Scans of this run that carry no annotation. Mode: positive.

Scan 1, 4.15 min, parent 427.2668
m/z;norm. int.
81.070;5
83.086;3
86.097;3
90.977;3
95.085;3
101.060;4
107.085;4
121.102;2
159.117;3
175.112;3
301.155;3
303.169;3
355.264;3
427.267;100

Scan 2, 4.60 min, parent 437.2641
m/z;norm. int.
91.054;4
91.889;7
95.086;8
97.065;7
99.081;4
109.101;6
119.086;5
133.102;5
142.159;4
155.071;6
200.095;4
331.320;5
355.413;4
437.264;100

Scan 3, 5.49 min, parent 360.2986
m/z;norm. int.
54.994;4
69.070;4
77.013;4
78.090;3
82.892;4
86.013;4
90.977;5
113.060;4
156.949;6
163.076;12
197.786;5
222.026;5
360.299;100

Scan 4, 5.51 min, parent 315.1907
m/z;norm. int.
57.070;4
64.978;9
81.070;5
90.977;5
95.086;5
99.059;3
107.086;5
109.102;5
121.101;3
123.117;4
149.060;3
246.945;4
279.232;4
315.191;100

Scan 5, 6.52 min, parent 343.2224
m/z;norm. int.
67.964;2
89.060;3
91.888;6
95.086;5
99.014;2
99.881;2
105.034;4
121.102;3
133.086;3
218.018;3
269.030;3
343.222;100

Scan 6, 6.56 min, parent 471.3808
m/z;norm. int.
64.978;14
81.070;11
109.102;8
123.117;10
165.092;7
169.810;6
179.105;11
183.874;6
262.045;7
338.700;8
400.770;7
409.353;7
432.269;7
471.380;100

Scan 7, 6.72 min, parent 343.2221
m/z;norm. int.
69.070;3
80.948;5
89.060;5
91.889;3
95.086;3
97.065;3
105.034;3
109.102;3
121.101;2
133.086;5
162.907;5
163.076;3
240.232;3
343.222;100

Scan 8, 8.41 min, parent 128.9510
m/z;norm. int.
77.999;13
84.045;4
86.006;7
87.004;100
88.953;7
96.009;8
111.968;4
112.967;6
113.964;61
